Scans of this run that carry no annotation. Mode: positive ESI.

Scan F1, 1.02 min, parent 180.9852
mass	Intensity [%]
167.9504	5
164.9892	6
163.9350	5
162.9747	25
159.9691	8
159.0057	11
153.9913	6
143.9859	6
142.9512	4
141.9554	13
141.0072	6
140.0086	5
138.9438	4
135.9546	5
133.0164	5
129.9559	4
123.9861	4
123.0372	5
118.9412	5
115.9666	5
113.9882	5
109.9907	4
107.9959	4
104.0002	4
102.9991	25
102.0889	4
102.0072	5
101.0438	6
101.0020	100
100.9378	5
99.9902	5
97.9674	9

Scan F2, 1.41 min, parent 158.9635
mass	Intensity [%]
157.0076	5
148.0027	11
147.0039	13
146.0059	51
140.9984	7
139.9786	5
138.0216	5
137.9985	11
136.9998	27
136.0226	6
133.9800	6
133.9621	5
126.0117	5
125.0094	30
120.0273	6
119.9967	6
118.0036	5
117.0037	16
116.9753	16
116.0041	68
115.9698	6
114.9897	6
113.9625	6
112.9583	6
109.9937	6
107.9987	13
107.0449	5
106.9988	100
106.9640	5
103.0690	5
98.9921	16
97.9935	28
97.9699	10

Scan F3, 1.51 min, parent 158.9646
mass	Intensity [%]
157.0075	5
149.0043	7
147.9984	6
147.0044	7
146.0060	48
142.9804	13
141.9667	9
140.9906	5
138.9702	5
138.0007	7
136.9999	22
134.9762	6
129.0030	6
127.0056	6
126.0074	7
125.0097	12
124.9758	6
117.9976	10
117.9258	6
117.0018	26
116.9746	12
116.0048	100
109.0205	6
107.9965	19
106.9990	61
99.9906	11
99.0138	7
97.9934	36
97.9686	10
48.0373	5

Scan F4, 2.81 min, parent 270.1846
mass	Intensity [%]
268.3046	34
268.1676	97
255.0852	34
254.2189	36
254.1797	85
253.1466	33
252.1698	53
250.0559	38
247.9766	36
241.1663	43
241.0736	32
241.0303	58
235.9342	36
229.0695	34
223.0784	31
216.0125	34
214.0454	33
212.1705	40
208.1491	31
205.1188	34
201.0434	37
195.1050	32
194.1055	36
193.0825	90
180.0578	38
179.0950	34
177.1373	100
170.1526	32
155.1038	52
153.0230	34
152.1404	97
118.0631	31
110.0768	35
109.0643	42
107.1006	42
97.1041	34

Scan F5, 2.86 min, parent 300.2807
mass	Intensity [%]
298.3145	40
298.2357	37
292.7640	33
282.1798	38
278.0277	43
275.2569	34
264.2443	51
263.7301	60
261.1700	35
257.2436	52
255.0690	36
253.1715	38
244.2123	34
241.0669	83
238.7732	38
235.1658	37
226.0815	43
224.1586	40
224.1049	43
219.0990	58
214.1236	32
207.1391	43
207.1019	44
199.1314	33
197.9675	35
186.1260	37
171.1200	43
169.1217	35
162.9726	61
161.1044	45
140.1405	100
135.1016	41
114.1247	46
105.0670	34

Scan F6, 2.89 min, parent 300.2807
mass	Intensity [%]
298.2375	60
291.7600	31
291.1076	28
283.1437	31
282.1245	43
277.0858	28
264.0209	28
263.7299	54
261.0893	28
258.9926	28
256.1235	28
255.1449	28
242.0938	33
240.9864	31
240.1960	32
240.1158	30
239.9678	29
239.1238	29
237.1580	36
236.1384	28
231.1098	63
222.0029	32
220.9332	28
220.0987	42
209.1615	31
208.1772	31
206.0804	33
202.9523	28
188.9158	30
169.1221	100
158.0915	30
140.1411	43
139.1459	28
133.1016	28
132.0474	28
117.0733	36

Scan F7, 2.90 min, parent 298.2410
mass	Intensity [%]
298.2383	38
296.1902	36
285.0103	26
282.1780	33
282.1400	25
278.0773	20
265.1313	32
261.1890	28
256.2563	22
247.0991	23
243.1013	21
238.1000	20
236.9840	24
235.1652	21
232.9561	20
230.1214	21
226.1202	20
222.1482	23
219.0980	100
211.0386	24
209.1538	21
200.0929	23
197.1141	24
186.0841	21
184.1506	20
171.1147	21
169.1193	51
161.0962	23
148.0798	22
146.0980	27
140.1418	20
130.0651	25
105.0667	22
101.0060	21
100.1099	20
100.0959	23

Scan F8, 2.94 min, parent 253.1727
mass	Intensity [%]
251.1250	38
248.1363	28
246.0932	29
238.1250	26
237.9254	26
234.9385	26
233.1150	28
229.0151	30
228.0432	38
222.0182	36
213.0795	40
209.0717	42
207.1165	32
206.9246	28
204.0722	32
200.9896	35
199.0754	36
198.9126	28
197.0614	40
195.9119	29
191.1055	27
189.1214	37
181.1008	35
179.9562	33
179.1002	28
176.0739	33
174.9874	28
169.1058	30
158.1093	31
145.0585	26
134.9823	31
133.0973	28
120.0840	32
105.0686	100

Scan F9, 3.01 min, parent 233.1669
mass	Intensity [%]
233.1635	100
231.1903	70
231.1383	41
231.0784	52
227.0522	63
217.1046	38
217.0518	47
216.9765	72
214.1294	38
208.9247	43
206.9329	38
193.0472	44
191.1438	59
180.0094	44
177.0469	45
174.8951	39
173.0678	43
169.0590	56
167.1116	45
162.1339	47
158.9988	46
157.0398	38
155.0259	44
154.0444	86
151.1107	38
145.1038	41
145.0343	40
144.0914	43
123.0448	44
122.0548	44
116.0742	43
116.0227	38
109.0994	50
109.0620	40
105.0664	98
104.0533	44

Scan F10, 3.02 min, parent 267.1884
mass	Intensity [%]
265.1996	38
265.1410	81
247.1291	56
239.1824	34
237.0785	36
233.1216	63
230.1238	33
226.0785	36
225.0741	39
218.1146	33
206.0834	49
202.0546	56
201.1248	73
199.9608	34
191.0752	45
187.1147	35
179.1053	33
178.0982	36
178.0441	37
177.0866	36
174.9977	40
164.0349	42
164.0145	44
163.1192	38
162.9533	47
157.0023	37
156.9126	46
154.0116	32
150.1263	48
142.0156	50
133.1017	34
107.0468	38
106.8924	39
106.0688	46
105.0693	100
91.0506	38

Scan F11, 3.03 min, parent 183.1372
mass	Intensity [%]
183.1344	100
181.1179	6
180.9810	17
176.9860	7
172.0613	8
164.0681	7
163.1095	10
163.0728	7
163.0550	6
162.9752	7
159.9722	6
159.0566	6
159.0066	10
157.1426	10
156.1374	15
154.0758	7
153.0516	6
151.0789	7
147.9492	6
143.9955	7
142.0631	8
141.9555	8
141.0706	7
133.9789	14
131.9676	6
130.0630	6
128.0214	7
127.0915	16
125.0623	8
113.9637	7
101.9485	6
101.0063	6
99.0771	6
99.0593	6
97.9694	15
77.0296	7

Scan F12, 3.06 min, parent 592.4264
mass	Intensity [%]
592.4176	61
589.2803	7
589.2465	10
589.1113	7
575.3616	8
509.2956	7
498.1059	7
480.4087	8
458.8353	10
453.1147	7
442.6768	7
431.2026	7
429.3035	7
404.9885	9
401.1644	7
376.1068	11
355.1877	7
343.1197	7
329.1658	9
327.1502	7
321.1520	7
311.1055	9
304.0611	8
289.1406	12
287.1278	8
285.1683	8
285.1347	8
261.1409	7
256.1411	9
231.1371	7
213.1082	8
205.0190	8
198.1242	7
168.0924	8
160.0957	100
147.1124	8

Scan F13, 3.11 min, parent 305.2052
mass	Intensity [%]
305.2007	100
295.1941	7
290.1987	7
289.1803	7
289.0741	7
287.1383	6
277.1956	6
275.1878	9
263.1586	7
261.1412	6
250.9092	8
249.0275	6
243.1358	10
237.1431	7
235.1257	7
232.1492	7
230.1731	7
227.0104	7
201.1360	7
197.9984	7
194.9881	7
189.1158	6
178.9856	7
166.0448	6
157.1721	8
149.0632	7
148.0704	7
147.0782	11
144.0844	7
138.0612	8
118.9481	7
111.0394	7
109.1013	7
109.0600	8
107.0819	6
105.0676	9

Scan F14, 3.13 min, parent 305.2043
mass	Intensity [%]
305.2001	100
303.1573	11
303.1138	10
285.0950	4
283.0855	4
273.1414	4
258.1236	6
258.0926	4
257.1264	15
252.9344	4
234.0821	4
232.0402	5
231.0740	4
225.1443	5
225.0984	4
223.1021	4
200.0878	4
199.1160	4
198.0826	4
195.1022	5
186.9599	4
171.0552	4
163.0730	4
151.0767	5
150.9471	4
150.1022	4
146.0671	5
138.0894	4
128.9465	4
123.0775	4
121.0676	4
120.0535	4
109.0995	6
109.0625	4
105.0703	4
91.0583	4

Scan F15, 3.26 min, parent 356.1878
mass	Intensity [%]
354.2503	43
354.2160	31
354.0866	42
338.1669	32
335.2979	55
333.9471	55
318.2133	52
299.1538	45
298.1375	100
297.1570	36
294.8901	43
294.1136	65
291.0235	55
288.9255	44
279.1977	41
279.0547	61
273.1777	36
247.1248	40
236.0137	45
230.9258	40
227.1156	45
220.9342	59
193.0753	43
191.1029	49
191.0754	47
189.1352	47
173.1572	55
168.9920	39
137.0739	48
136.0574	46
133.0951	38

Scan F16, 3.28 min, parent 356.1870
mass	Intensity [%]
356.1818	100
354.1241	8
339.0880	7
338.1614	8
331.1923	9
329.2094	8
317.6955	10
313.1035	8
311.1625	8
298.1396	17
297.1434	8
291.1831	8
280.1630	10
275.1921	9
262.1041	9
260.1422	7
258.0757	8
252.9028	9
247.1405	8
244.0494	10
235.0966	8
233.1330	8
231.1195	9
228.0975	8
224.0962	8
193.1168	14
193.0808	17
193.0504	9
182.9727	11
177.0631	9
171.0839	8
157.1024	8
155.1353	9
147.0792	9
121.0632	7
94.0202	8

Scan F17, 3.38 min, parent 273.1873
mass	Intensity [%]
273.1843	100
271.2747	6
271.1862	18
255.1578	3
243.0891	3
239.1209	3
234.9473	4
232.1693	4
231.1732	15
229.0932	3
226.1025	4
220.9397	3
215.1413	7
214.1633	6
213.1627	12
202.0880	3
199.1098	3
197.0723	3
191.1411	3
174.1352	3
171.1189	3
168.0977	3
163.1084	3
161.1291	5
161.0930	4
159.0917	3
158.9587	4
157.1019	5
151.0715	3
143.0861	4
133.1015	3
132.0887	3
131.0832	4
121.0630	3
116.0592	3
105.0680	4

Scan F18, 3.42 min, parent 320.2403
mass	Intensity [%]
318.2028	29
317.8727	33
303.1884	34
292.1759	32
286.1043	32
285.6837	29
275.1321	37
273.1761	32
269.1041	32
264.1609	35
263.1073	31
261.1031	38
243.9905	39
242.0017	47
241.1046	32
231.1801	29
220.9411	38
217.1755	29
216.9615	30
216.1727	47
210.1064	37
205.1877	39
180.9846	56
165.0489	36
162.9722	100
140.0753	35
127.1112	35
124.9883	32
123.1019	37
122.0684	29
109.1017	47
105.0875	40
105.0650	32

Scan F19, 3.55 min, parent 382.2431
mass	Intensity [%]
382.2382	100
380.2507	3
379.2477	2
373.1141	1
367.2196	1
362.8704	1
361.2495	1
357.2469	1
351.1137	1
344.2162	1
339.1134	1
337.1042	1
337.0494	1
329.0909	1
323.2052	1
319.2422	4
318.2402	15
313.2054	1
312.2023	1
311.1552	1
304.2183	1
294.0906	1
291.9102	1
288.2307	2
264.1767	1
260.1956	2
251.1260	1
247.1528	1
243.1483	1
219.0919	1
213.0941	1
183.0345	1
179.1082	1
157.9767	1
149.0845	1
148.0721	1

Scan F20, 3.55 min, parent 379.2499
mass	Intensity [%]
379.2453	100
377.2325	11
372.9911	11
369.2259	9
359.8851	11
351.2195	10
350.8876	10
337.1188	9
324.9266	11
318.2363	79
308.9963	10
304.2189	13
298.2077	9
291.2086	12
290.2073	9
285.1721	10
278.0015	9
269.1364	16
265.0671	11
260.1923	42
253.0736	9
252.9185	12
251.1198	9
247.0809	12
233.1875	10
223.1317	11
221.1382	11
219.0447	11
205.1162	9
201.0912	9
176.1015	12
163.1047	9
162.0883	11
155.0336	11
148.0709	31
103.9235	10

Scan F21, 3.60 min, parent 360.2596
mass	Intensity [%]
358.2046	7
342.1105	4
341.2064	5
329.2318	16
328.2280	100
323.2234	6
298.8470	4
296.2602	13
294.0903	5
270.9776	4
265.2345	10
264.2306	59
259.1154	5
246.0888	4
236.1958	6
203.1226	7
161.0937	5
109.0995	16
107.0345	4

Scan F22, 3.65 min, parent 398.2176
mass	Intensity [%]
396.2886	66
396.1627	60
395.2908	77
384.0971	66
383.1459	64
371.0027	66
357.1567	53
356.9310	53
348.2345	65
345.8577	77
340.2140	64
335.1666	70
333.8961	82
331.1848	70
297.2050	53
290.9045	56
287.1655	55
261.8720	97
259.0709	57
237.1524	57
235.1124	53
234.1886	53
217.1211	53
213.1290	53
211.0622	61
209.1511	55
203.1074	52
193.0392	53
189.1378	53
163.1416	57
161.0965	100
158.9940	53
143.0828	57
123.0797	68
121.1004	69
109.1037	58

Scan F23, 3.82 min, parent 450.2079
mass	Intensity [%]
450.2021	100
448.3048	1
447.2311	1
443.2267	1
415.2081	2
412.6619	1
391.2139	1
373.1602	1
372.1386	1
370.8772	2
346.9842	1
343.7882	1
336.2864	1
312.9592	1
308.8916	1
302.1183	1
301.1256	1
294.2138	1
294.0977	1
291.9411	1
265.0900	1
239.1860	1
231.0953	1
227.0557	1
224.1380	1
221.1533	1
219.1015	1
207.0966	1
193.0844	1
184.0971	1
179.0577	1
167.1034	1
150.9520	1
135.0471	1
107.0883	1
70.0974	2

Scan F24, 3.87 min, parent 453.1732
mass	Intensity [%]
451.2513	29
451.2021	55
450.2007	100
424.2303	41
423.7066	38
415.2318	31
413.2428	45
397.3439	29
396.9632	30
394.2553	29
377.1626	36
373.8880	34
357.9213	45
353.1476	31
350.6646	42
350.4001	33
304.8463	33
291.1563	38
283.1495	31
234.1190	36
225.0987	40
218.0712	36
213.1235	31
212.0672	35
209.0635	32
208.1493	33
206.9880	36
203.1062	30
195.8092	44
191.0536	37
183.1237	44
152.0374	37
151.0424	40
109.0997	40

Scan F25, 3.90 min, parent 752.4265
mass	Intensity [%]
750.2842	7
673.7230	7
667.2601	9
636.3769	6
628.2090	9
623.7224	6
578.6761	7
575.2148	6
523.2252	8
468.1217	6
440.9124	7
439.2172	10
438.1971	39
437.1906	100
433.0571	8
419.1584	6
346.6689	7
342.2141	6
341.2133	6
340.2079	16
339.3556	8
339.2144	22
338.2118	96
327.8646	6
323.1890	7
322.0057	5
288.0871	6
288.0432	7
276.1199	6
275.2045	6
274.2106	10
261.1447	6
230.1525	8
224.0753	6
175.0797	9
159.9643	6

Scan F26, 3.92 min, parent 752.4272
mass	Intensity [%]
749.3411	4
453.1780	4
439.2021	4
438.1951	23
437.1926	100
340.2110	7
339.2116	16
338.2104	68
337.1881	6
274.2133	9

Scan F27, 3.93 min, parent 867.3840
mass	Intensity [%]
813.6249	5
805.8261	5
792.3231	6
748.4311	4
729.5752	5
718.3025	7
690.6537	7
684.2297	5
684.0059	4
636.7529	5
631.1152	6
556.4522	5
503.2281	5
499.1555	5
477.2691	4
460.1756	4
456.1653	8
455.1652	14
454.2642	4
454.1688	34
453.1679	100
453.0390	5
452.2176	5
439.1919	4
438.1955	7
437.1817	4
340.1697	6
303.1983	5
301.1743	4
295.2009	6
286.1645	5
276.1696	5
276.1461	4
257.0564	4
209.1177	4
184.0726	4

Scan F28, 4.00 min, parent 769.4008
mass	Intensity [%]
767.3572	6
728.3559	7
724.2685	5
670.8278	6
660.7311	8
645.2090	5
640.2538	6
628.6531	6
623.6428	7
549.1244	6
525.2576	6
510.9825	5
489.1435	8
468.9703	6
447.1278	7
440.6909	5
439.1962	8
438.2011	20
437.1927	100
397.0657	5
386.2104	6
375.1200	6
373.2104	7
356.9273	9
356.2734	5
355.1902	19
339.0952	5
314.1679	6
308.1398	5
305.1285	5
298.1425	7
273.0592	5
244.1364	8
227.0945	5
186.1579	6
151.0791	7

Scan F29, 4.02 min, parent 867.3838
mass	Intensity [%]
455.1644	15
454.1701	29
453.1670	100
437.1940	5

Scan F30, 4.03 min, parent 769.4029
mass	Intensity [%]
732.2609	6
724.4078	5
718.2391	5
699.4039	4
695.4172	5
685.0251	6
670.2815	5
647.2936	6
618.3802	6
591.0271	5
579.2795	5
573.2879	5
570.2848	5
503.2062	6
498.8980	6
468.9747	7
455.1941	7
439.2039	4
438.1962	30
437.1919	100
430.9225	5
372.2229	5
368.1331	5
357.2283	5
356.1898	8
355.1857	17
332.1020	6
281.0765	7
278.9050	5
131.0821	7

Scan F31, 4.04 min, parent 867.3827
mass	Intensity [%]
456.1672	4
455.1671	12
454.1692	31
453.1675	100

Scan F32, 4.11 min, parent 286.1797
mass	Intensity [%]
286.1770	100
284.2940	16
266.0823	8
262.9101	8
259.1638	8
257.1364	11
256.1097	12
254.1291	13
251.9129	7
251.1963	10
250.0840	7
245.9329	10
240.7243	11
240.1904	9
236.9900	11
226.9835	9
223.0574	11
220.9317	9
219.0978	8
215.9100	11
213.9899	9
213.0912	8
211.0940	11
208.9780	11
208.0513	9
196.1321	8
194.0832	9
191.1353	9
185.0677	12
159.1145	9
141.1443	10
89.0543	8

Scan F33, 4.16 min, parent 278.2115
mass	Intensity [%]
278.2086	100
276.2036	7
269.1007	7
261.1898	7
261.0836	11
257.9653	12
257.0918	7
252.9187	8
247.9453	9
239.1521	10
236.9498	23
235.9740	7
235.0576	7
234.9505	7
223.0902	7
218.9330	6
217.0464	7
216.9936	9
215.9452	9
209.0920	9
202.1370	6
200.9362	7
200.1104	8
180.9799	7
179.9991	9
169.1525	8
162.9333	6
150.9178	11
144.0678	7
141.9590	7
140.0234	9
139.0876	7
137.1351	10
135.9368	7
109.0622	9
91.0526	7

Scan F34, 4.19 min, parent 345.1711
mass	Intensity [%]
345.1668	100
343.1895	8
343.1403	9
342.6893	6
340.2509	5
333.6890	5
328.2324	5
299.9186	5
299.1470	6
288.1108	7
287.1551	5
287.1252	5
284.7155	5
278.2175	5
278.1544	7
277.0534	5
272.9245	5
271.1321	6
269.2052	6
251.1240	6
249.1377	5
249.1063	6
247.0029	6
246.1215	6
239.0906	6
230.9652	7
229.0876	5
221.1177	6
209.1179	6
191.1360	5
153.0673	6
143.8863	6
142.0752	5
136.0459	5
119.0807	6
109.1038	6

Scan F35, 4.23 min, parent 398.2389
mass	Intensity [%]
396.2472	100
395.2351	76
387.1687	54
382.2771	61
379.0269	68
359.9262	55
359.2191	65
339.8905	60
337.0928	56
336.6873	54
333.8884	55
322.8916	54
320.8990	58
319.1289	66
318.2837	85
312.9093	55
303.0976	66
302.8828	55
290.2108	54
286.1823	73
280.1591	84
279.1548	88
276.8442	65
257.0052	56
223.1315	59
211.0909	59
205.0903	73
200.0452	54
199.1286	60
187.0684	56
177.0575	68
157.1021	53
147.1127	54
145.0966	60
139.0099	59
109.0952	55

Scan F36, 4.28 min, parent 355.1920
mass	Intensity [%]
341.7609	44
339.1681	42
332.2176	52
330.1566	45
330.0987	59
329.8601	48
327.7344	55
316.0436	48
314.0370	63
312.1588	42
308.1115	45
303.1080	49
293.9402	59
290.9518	45
290.2461	87
276.1559	53
271.1677	41
260.1321	41
257.9698	49
247.1307	52
245.0762	57
239.1610	56
229.9466	45
227.1783	42
222.1426	63
219.1801	46
214.9078	48
213.1269	43
209.1003	57
208.1402	53
191.1384	45
165.9704	42
163.1516	48
149.0973	49
143.0850	47
109.0994	100

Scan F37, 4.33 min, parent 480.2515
mass	Intensity [%]
480.2473	100
478.6879	5
478.2792	7
478.2341	36
478.1481	4
477.2259	7
465.2493	4
464.2504	4
463.4522	6
463.2546	7
462.2404	4
462.0735	4
457.8177	5
446.4966	5
445.2652	4
436.9633	5
432.8540	5
427.0021	4
422.2363	5
419.9982	5
409.1616	4
393.1371	6
388.7923	4
383.8943	4
371.1790	4
367.0998	4
344.2125	5
327.0757	4
317.1028	4
303.1187	4
281.9981	4
237.1586	4
207.1022	4
135.0817	4
133.1157	7
107.0820	5

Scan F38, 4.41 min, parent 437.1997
mass	Intensity [%]
437.1937	100
435.2915	8
434.2092	7
434.1718	7
430.2161	7
421.2839	8
417.0582	6
414.0638	7
413.1612	8
412.8699	6
404.1766	6
398.8881	7
394.8714	9
390.2379	7
383.0602	7
377.1774	10
375.8720	7
359.2209	11
341.1066	9
341.0588	6
339.3444	6
327.1945	7
325.1348	7
312.1743	7
312.1250	11
310.8674	7
272.0930	9
263.1103	7
262.0685	14
259.2055	10
213.0999	8
208.1404	7
177.0127	9
167.0698	7
149.0918	8
133.0721	6

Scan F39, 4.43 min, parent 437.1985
mass	Intensity [%]
437.1941	100
417.0910	8
410.0320	9
403.2491	7
402.8935	10
394.7136	8
373.1606	8
360.2216	9
359.9761	7
353.1248	7
346.1320	7
344.0503	7
344.0097	10
343.1907	7
331.9026	8
313.1635	9
301.1712	8
293.1530	8
291.9241	9
289.9347	7
289.1591	8
289.1083	7
270.0452	7
269.1562	8
261.1641	7
225.1313	10
220.8692	8
208.0716	7
175.0403	9
162.0834	8
162.0656	8
147.8914	9
146.1081	7
130.0383	7
113.0960	8
111.0458	8

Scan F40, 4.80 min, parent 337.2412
mass	Intensity [%]
337.2373	100
335.2169	4
320.6646	6
320.2255	9
319.2214	15
318.2172	4
313.2060	6
309.1018	4
308.9164	4
301.2302	7
294.9167	5
294.1936	7
293.1771	4
287.0850	4
277.1332	5
266.9308	5
261.7211	5
256.0209	5
249.1505	4
244.9740	6
238.9462	6
233.1515	4
225.1076	4
221.1475	5
219.1748	4
214.9113	5
211.1089	5
195.1497	6
177.1613	5
157.0926	6
155.1033	5
149.0022	6
135.1213	6
123.0821	4
109.0976	6
97.0649	6

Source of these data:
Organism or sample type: Cyanobacteria
Instrument: maXis
Preparation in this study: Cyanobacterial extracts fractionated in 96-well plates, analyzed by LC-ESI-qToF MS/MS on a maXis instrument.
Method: LC-ESI-qToF MS/MS, maXis
Data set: Cyanobacteria
